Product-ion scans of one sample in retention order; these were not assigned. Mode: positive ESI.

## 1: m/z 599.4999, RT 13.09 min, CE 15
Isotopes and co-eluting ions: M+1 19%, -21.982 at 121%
| m/z | rel. int. |
|---|---|
| 109.0990 | 36 |
| 111.0820 | 48 |
| 121.1010 | 94 |
| 124.8365 | 59 |
| 135.1171 | 63 |
| 179.1482 | 43 |
| 233.7925 | 100 |
| 311.2957 | 59 |
| 317.2499 | 35 |
| 431.6945 | 54 |
| 466.2154 | 37 |
| 477.8678 | 65 |
| 547.0638 | 89 |
| 555.3919 | 52 |
| 559.3132 | 30 |
| 566.6743 | 30 |
| 599.5004 | 88 |

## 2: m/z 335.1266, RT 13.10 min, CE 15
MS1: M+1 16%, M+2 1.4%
| m/z | rel. int. |
|---|---|
| 107.0626 | 100 |
| 145.0762 | 48 |
| 146.0862 | 50 |
| 156.0807 | 50 |
| 234.1003 | 81 |
| 237.0374 | 36 |
| 279.1275 | 43 |
| 293.1708 | 36 |
| 294.1732 | 52 |

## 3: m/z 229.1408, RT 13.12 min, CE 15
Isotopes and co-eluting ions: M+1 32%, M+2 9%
| m/z | rel. int. |
|---|---|
| 106.9067 | 46 |
| 107.9597 | 75 |
| 116.9513 | 44 |
| 118.0648 | 46 |
| 120.8811 | 46 |
| 132.0768 | 81 |
| 144.0552 | 75 |
| 144.0652 | 86 |
| 149.0827 | 56 |
| 150.0794 | 46 |
| 152.1100 | 74 |
| 154.9388 | 46 |
| 158.0969 | 47 |
| 165.0669 | 44 |
| 166.1300 | 63 |
| 174.1063 | 54 |
| 174.1242 | 98 |
| 177.8680 | 46 |
| 185.0847 | 100 |
| 186.0998 | 53 |
| 193.8811 | 47 |
| 206.9512 | 58 |

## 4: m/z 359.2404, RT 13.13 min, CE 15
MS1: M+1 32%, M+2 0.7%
| m/z | rel. int. |
|---|---|
| 119.0857 | 8 |
| 185.9472 | 6 |
| 207.1734 | 5 |
| 256.8474 | 12 |
| 265.9416 | 3 |
| 284.1929 | 4 |
| 288.2879 | 11 |
| 301.2095 | 3 |
| 305.1793 | 5 |
| 312.6924 | 4 |
| 325.9900 | 4 |
| 344.3011 | 5 |
| 359.2418 | 100 |

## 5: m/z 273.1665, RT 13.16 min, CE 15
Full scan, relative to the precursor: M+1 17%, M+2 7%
| m/z | rel. int. |
|---|---|
| 117.0693 | 40 |
| 158.0692 | 72 |
| 159.1154 | 68 |
| 177.1542 | 100 |
| 188.0126 | 49 |
| 197.1237 | 85 |
| 204.1718 | 51 |
| 209.1158 | 74 |
| 214.1306 | 36 |
| 216.0858 | 45 |
| 229.0835 | 32 |
| 232.1470 | 62 |
| 273.1693 | 74 |

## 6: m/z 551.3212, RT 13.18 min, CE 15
| m/z | rel. int. |
|---|---|
| 114.0996 | 51 |
| 114.9146 | 51 |
| 149.9041 | 48 |
| 195.7983 | 56 |
| 230.2782 | 56 |
| 244.8479 | 49 |
| 257.0022 | 44 |
| 265.1860 | 51 |
| 289.7077 | 46 |
| 355.0818 | 82 |
| 406.6795 | 55 |
| 408.2214 | 52 |
| 412.0117 | 52 |
| 412.3228 | 47 |
| 429.3772 | 43 |
| 463.2567 | 56 |
| 514.4120 | 60 |
| 523.5699 | 57 |
| 524.3790 | 46 |
| 533.4031 | 66 |
| 544.8255 | 44 |
| 551.3228 | 100 |

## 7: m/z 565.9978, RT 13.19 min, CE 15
| m/z | rel. int. |
|---|---|
| 171.8491 | 10 |
| 176.1561 | 11 |
| 210.9349 | 12 |
| 221.9921 | 10 |
| 276.0378 | 11 |
| 287.1461 | 13 |
| 363.6567 | 10 |
| 369.3300 | 15 |
| 375.1124 | 13 |
| 388.8660 | 14 |
| 414.8973 | 10 |
| 416.3060 | 12 |
| 425.9731 | 21 |
| 430.9893 | 10 |
| 468.2045 | 11 |
| 491.4742 | 15 |
| 494.1912 | 12 |
| 498.5250 | 23 |
| 513.1676 | 15 |
| 526.8328 | 13 |
| 544.3764 | 9 |
| 565.9939 | 100 |

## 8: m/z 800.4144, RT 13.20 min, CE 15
| m/z | rel. int. |
|---|---|
| 147.1155 | 2 |
| 191.0337 | 2 |
| 215.1264 | 2 |
| 226.9465 | 2 |
| 242.1673 | 3 |
| 370.8908 | 5 |
| 467.2005 | 4 |
| 537.7292 | 4 |
| 542.2795 | 3 |
| 544.2330 | 4 |
| 599.5045 | 2 |
| 602.7775 | 4 |
| 656.1761 | 3 |
| 722.9060 | 3 |
| 732.5063 | 2 |
| 735.5172 | 3 |
| 743.9824 | 3 |
| 749.9382 | 2 |
| 749.9537 | 4 |
| 765.3665 | 5 |
| 794.4285 | 3 |
| 800.4147 | 100 |

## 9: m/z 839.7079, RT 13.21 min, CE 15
| m/z | rel. int. |
|---|---|
| 138.1384 | 4 |
| 235.0912 | 4 |
| 243.9426 | 3 |
| 393.2962 | 4 |
| 457.9188 | 4 |
| 467.4470 | 5 |
| 468.2137 | 5 |
| 487.0120 | 4 |
| 515.3730 | 4 |
| 520.9791 | 4 |
| 587.5008 | 4 |
| 599.4884 | 6 |
| 668.3289 | 4 |
| 772.6113 | 5 |
| 790.9981 | 6 |
| 793.4759 | 36 |
| 793.9518 | 5 |
| 793.9717 | 30 |
| 794.4720 | 5 |
| 800.4227 | 5 |
| 807.3977 | 4 |
| 839.7083 | 100 |

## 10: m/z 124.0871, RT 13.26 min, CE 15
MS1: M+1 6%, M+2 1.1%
| m/z | rel. int. |
|---|---|
| 100.0277 | 10 |
| 104.9934 | 27 |
| 107.0632 | 13 |
| 108.0115 | 11 |
| 108.8758 | 32 |
| 110.9629 | 12 |
| 111.0434 | 12 |
| 111.9171 | 11 |
| 114.9950 | 13 |
| 115.9852 | 34 |
| 120.1100 | 15 |
| 124.0870 | 100 |

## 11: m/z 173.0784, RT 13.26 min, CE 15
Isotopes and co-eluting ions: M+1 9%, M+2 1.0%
| m/z | rel. int. |
|---|---|
| 118.0665 | 67 |
| 132.0792 | 100 |
| 136.0878 | 81 |
| 140.0504 | 55 |
| 144.0820 | 67 |
| 146.0835 | 61 |
| 147.0937 | 53 |
| 158.0942 | 50 |
| 159.1002 | 44 |

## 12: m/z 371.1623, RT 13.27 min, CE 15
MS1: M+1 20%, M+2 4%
| m/z | rel. int. |
|---|---|
| 107.9674 | 12 |
| 108.0445 | 19 |
| 119.0526 | 20 |
| 208.0883 | 16 |
| 215.0856 | 23 |
| 254.7753 | 20 |
| 284.2096 | 34 |
| 285.6920 | 16 |
| 313.1951 | 17 |
| 313.2037 | 15 |
| 317.0592 | 18 |
| 371.1611 | 100 |

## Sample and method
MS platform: Waters SYNAPT G2-S
